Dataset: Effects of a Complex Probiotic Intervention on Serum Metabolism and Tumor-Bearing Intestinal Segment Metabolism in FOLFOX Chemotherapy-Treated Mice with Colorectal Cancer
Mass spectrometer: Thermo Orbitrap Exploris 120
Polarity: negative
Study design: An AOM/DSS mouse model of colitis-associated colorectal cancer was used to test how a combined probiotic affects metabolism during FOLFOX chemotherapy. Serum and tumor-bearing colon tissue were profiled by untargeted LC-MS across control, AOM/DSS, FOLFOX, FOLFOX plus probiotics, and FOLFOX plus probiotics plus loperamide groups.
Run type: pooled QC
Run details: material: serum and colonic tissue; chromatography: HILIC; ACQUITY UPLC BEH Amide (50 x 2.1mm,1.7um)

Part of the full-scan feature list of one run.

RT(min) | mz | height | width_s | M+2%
0.65 | 320.230 | 3.7e5 | 5 | -
0.65 | 86.024 | 3.7e5 | 29 | -
0.65 | 233.029 | 3.6e5 | 6 | -
0.65 | 153.019 | 3.4e5 | 4 | -
0.65 | 912.594 | 3.3e5 | 4 | -
0.65 | 237.112 | 3.3e5 | 3 | -
0.65 | 224.128 | 3.2e5 | 5 | -
0.65 | 347.185 | 3.0e5 | 3 | -
0.65 | 311.167 | 3.0e5 | 31 | -
0.65 | 130.087 | 3.0e5 | 7 | -
0.65 | 249.148 | 2.9e5 | 7 | -
0.65 | 241.216 | 2.8e5 | 8 | -
0.65 | 83.013 | 2.8e5 | 14 | -
0.65 | 279.159 | 2.8e5 | 7 | -
0.65 | 88.040 | 2.6e5 | 8 | -
0.65 | 1038.806 | 2.6e5 | 5 | -
0.65 | 297.170 | 2.6e5 | 7 | -
0.65 | 116.071 | 2.5e5 | 6 | -
0.65 | 589.445 | 2.4e5 | 8 | -
0.66 | 349.237 | 1.4e6 | 4 | -
0.66 | 201.149 | 1.4e6 | 4 | -
0.66 | 101.060 | 1.0e6 | 5 | -
0.66 | 914.549 | 1.0e6 | 5 | -
0.66 | 255.079 | 1.0e6 | 9 | -
0.66 | 461.310 | 1.0e6 | 6 | -
0.66 | 173.008 | 9.5e5 | 8 | -
0.66 | 145.014 | 5.3e5 | 7 | -
0.66 | 505.279 | 5.1e5 | 7 | -
0.66 | 557.286 | 4.8e5 | 6 | -
0.66 | 481.278 | 4.7e5 | 7 | -
0.66 | 296.061 | 4.2e5 | 6 | -
0.66 | 268.154 | 4.2e5 | 5 | -
0.66 | 325.183 | 4.1e5 | 31 | -
0.66 | 234.063 | 4.1e5 | 9 | -
0.66 | 946.567 | 3.7e5 | 11 | -
0.66 | 910.599 | 3.5e5 | 4 | -
0.66 | 269.175 | 3.3e5 | 5 | -
0.66 | 162.055 | 3.2e5 | 5 | -
0.66 | 249.024 | 3.0e5 | 7 | -
0.66 | 944.584 | 2.9e5 | 5 | -
0.66 | 98.024 | 2.6e5 | 15 | -
0.66 | 250.094 | 2.6e5 | 5 | -
0.66 | 154.036 | 2.2e5 | 10 | -
0.66 | 959.598 | 2.1e5 | 7 | -
0.66 | 157.123 | 2.0e5 | 9 | -
0.67 | 250.111 | 1.6e6 | 5 | -
0.67 | 555.271 | 1.5e6 | 7 | -
0.67 | 447.204 | 1.3e6 | 7 | -
0.67 | 511.253 | 1.3e6 | 5 | -
0.67 | 761.578 | 1.2e6 | 7 | -
0.67 | 119.034 | 1.0e6 | 12 | -
0.67 | 157.086 | 7.9e5 | 5 | -
0.67 | 377.232 | 7.8e5 | 5 | -
0.67 | 299.076 | 7.7e5 | 5 | -
0.67 | 337.149 | 7.6e5 | 6 | -
0.67 | 962.631 | 7.4e5 | 7 | 58
0.67 | 245.117 | 7.4e5 | 5 | -
0.67 | 239.077 | 6.2e5 | 3 | -
0.67 | 926.609 | 5.8e5 | 7 | -
0.67 | 994.619 | 5.6e5 | 5 | -
0.67 | 195.050 | 5.4e5 | 5 | -
0.67 | 942.578 | 5.3e5 | 5 | -
0.67 | 403.159 | 3.8e5 | 5 | -
0.67 | 1010.638 | 3.0e5 | 3 | -
0.67 | 247.071 | 2.8e5 | 8 | -
0.67 | 448.218 | 2.5e5 | 5 | -
0.67 | 146.045 | 2.3e5 | 8 | -
0.67 | 179.055 | 2.2e5 | 17 | -
0.68 | 984.625 | 1.6e6 | 3 | 53
0.68 | 331.077 | 1.3e6 | 3 | -
0.68 | 531.271 | 1.2e6 | 9 | -
0.68 | 270.170 | 1.2e6 | 6 | -
0.68 | 281.050 | 1.0e6 | 7 | -
0.68 | 509.321 | 7.6e5 | 3 | -
0.68 | 228.027 | 7.4e5 | 14 | -
0.68 | 507.306 | 7.2e5 | 2 | -
0.68 | 1012.656 | 7.1e5 | 3 | -
0.68 | 161.045 | 7.1e5 | 30 | -
0.68 | 369.300 | 6.6e5 | 3 | -
0.68 | 455.140 | 6.4e5 | 3 | -
0.68 | 483.307 | 5.7e5 | 3 | -
0.68 | 871.688 | 5.1e5 | 8 | -
0.68 | 223.045 | 5.1e5 | 5 | -
0.68 | 184.061 | 4.8e5 | 3 | -
0.68 | 960.615 | 4.7e5 | 5 | -
0.68 | 255.061 | 4.4e5 | 3 | -
0.68 | 325.043 | 3.8e5 | 3 | -
0.68 | 435.221 | 3.4e5 | 4 | -
0.68 | 399.182 | 3.2e5 | 3 | -
0.68 | 191.001 | 2.8e5 | 6 | -
0.68 | 335.151 | 2.7e5 | 6 | -
0.68 | 214.020 | 2.6e5 | 10 | -
0.68 | 924.591 | 1.9e5 | 3 | -
0.69 | 309.069 | 8.3e5 | 3 | -
0.69 | 186.055 | 6.3e5 | 3 | -
0.69 | 247.133 | 5.4e5 | 4 | -
0.69 | 185.017 | 3.4e5 | 5 | -
0.69 | 255.581 | 3.0e5 | 5 | -
0.69 | 485.249 | 2.6e5 | 3 | -
0.70 | 225.112 | 1.6e6 | 7 | -
0.70 | 375.252 | 1.4e6 | 4 | -
0.70 | 290.062 | 1.3e6 | 5 | -
0.70 | 553.300 | 8.2e5 | 4 | -
0.70 | 190.035 | 4.7e5 | 15 | -
0.70 | 229.143 | 3.2e5 | 5 | -
0.70 | 206.012 | 3.1e5 | 35 | -
0.70 | 425.180 | 2.9e5 | 3 | -
0.70 | 363.251 | 2.6e5 | 7 | -
0.70 | 535.302 | 2.0e5 | 5 | -
0.71 | 255.159 | 1.2e6 | 8 | -
0.71 | 215.013 | 1.1e6 | 12 | -
0.71 | 172.957 | 1.1e6 | 7 | -
0.71 | 232.924 | 6.0e5 | 5 | -
0.71 | 250.967 | 5.3e5 | 5 | -
0.71 | 151.061 | 4.9e5 | 4 | -
0.71 | 277.073 | 3.2e5 | 3 | -
0.71 | 297.065 | 2.9e5 | 3 | -
0.71 | 367.284 | 2.8e5 | 4 | -
0.71 | 314.983 | 2.1e5 | 4 | -
0.72 | 313.092 | 8.5e5 | 5 | -
0.72 | 91.055 | 7.3e5 | 5 | -
0.72 | 135.045 | 4.6e5 | 5 | -
0.72 | 309.118 | 3.8e5 | 6 | -
0.72 | 267.071 | 2.8e5 | 15 | -
0.72 | 751.440 | 2.8e5 | 13 | -
0.72 | 173.117 | 2.3e5 | 5 | -
0.72 | 297.045 | 1.3e5 | 3 | -
0.72 | 271.154 | 1.2e5 | 9 | -
0.73 | 140.010 | 1.1e6 | 4 | -
0.73 | 180.033 | 1.0e6 | 10 | -
0.73 | 315.082 | 7.4e5 | 3 | -
0.73 | 183.015 | 3.6e5 | 5 | -
0.73 | 97.004 | 3.4e5 | 3 | -
0.73 | 448.206 | 1.9e5 | 6 | -
0.73 | 834.581 | 1.8e5 | 10 | -
0.75 | 240.035 | 1.0e6 | 25 | -
0.75 | 249.062 | 3.2e5 | 4 | -
0.75 | 172.036 | 3.0e5 | 5 | -
0.76 | 537.287 | 4.5e5 | 5 | -
0.76 | 127.001 | 4.1e5 | 11 | -
0.76 | 896.598 | 3.2e5 | 10 | -
0.76 | 226.011 | 2.4e5 | 12 | -
0.76 | 281.138 | 2.0e5 | 5 | -
0.76 | 261.052 | 2.0e5 | 3 | -
0.76 | 843.549 | 1.8e5 | 11 | -
0.76 | 823.574 | 1.6e5 | 8 | -
0.76 | 355.284 | 1.6e5 | 3 | -
0.76 | 867.547 | 1.6e5 | 11 | -
0.76 | 389.180 | 1.6e5 | 3 | -
0.76 | 926.567 | 1.5e5 | 9 | -
0.76 | 789.575 | 1.3e5 | 8 | -
0.76 | 850.599 | 9.6e4 | 7 | -
0.76 | 326.186 | 9.1e4 | 6 | -
0.76 | 93.841 | 9.0e4 | 7 | -
0.77 | 872.598 | 1.7e6 | 10 | -
0.77 | 846.578 | 1.6e6 | 10 | -
0.77 | 870.578 | 5.1e5 | 10 | -
0.77 | 211.133 | 4.8e5 | 5 | -
0.77 | 868.560 | 4.5e5 | 10 | -
0.77 | 892.562 | 3.5e5 | 9 | -
0.77 | 894.575 | 1.8e5 | 9 | -
0.77 | 245.042 | 1.4e5 | 6 | -
0.77 | 569.331 | 9.5e4 | 3 | -
0.77 | 591.461 | 7.6e4 | 5 | -
0.78 | 147.946 | 1.9e5 | 23 | -
0.78 | 447.168 | 1.8e5 | 4 | -
0.79 | 133.050 | 4.2e5 | 11 | -
0.79 | 315.216 | 3.9e5 | 7 | -
0.79 | 207.059 | 3.8e5 | 5 | -
0.79 | 483.272 | 3.5e5 | 19 | -
0.79 | 236.004 | 2.8e5 | 17 | -
0.79 | 956.577 | 1.8e5 | 5 | -
0.79 | 471.222 | 1.2e5 | 5 | -
0.79 | 497.248 | 1.0e5 | 3 | -
0.79 | 787.537 | 9.3e4 | 6 | -
0.79 | 367.098 | 7.7e4 | 5 | -
0.80 | 255.046 | 1.1e6 | 25 | -
0.80 | 218.045 | 7.7e5 | 14 | -
0.80 | 397.013 | 2.7e5 | 5 | -
0.80 | 137.035 | 2.6e5 | 4 | -
0.80 | 445.294 | 2.0e5 | 7 | -
0.80 | 412.987 | 2.0e5 | 5 | -
0.80 | 162.939 | 1.9e5 | 8 | -
0.80 | 344.959 | 1.5e5 | 7 | -
0.80 | 954.559 | 1.4e5 | 4 | -
0.80 | 371.993 | 1.4e5 | 3 | -
0.80 | 257.014 | 1.1e5 | 9 | -
0.80 | 387.966 | 1.0e5 | 3 | -
0.80 | 383.290 | 1.0e5 | 17 | -
0.80 | 214.978 | 9.7e4 | 6 | -
0.80 | 146.024 | 8.9e4 | 9 | -
0.80 | 983.600 | 8.4e4 | 3 | -
0.80 | 119.946 | 8.2e4 | 5 | -
0.80 | 998.570 | 6.9e4 | 5 | -
0.81 | 169.011 | 1.7e6 | 17 | -
0.81 | 280.066 | 1.7e6 | 11 | -
0.81 | 239.091 | 6.3e5 | 5 | -
0.81 | 869.562 | 2.4e5 | 9 | -
0.81 | 920.597 | 2.0e5 | 9 | -
0.81 | 591.352 | 1.6e5 | 15 | -
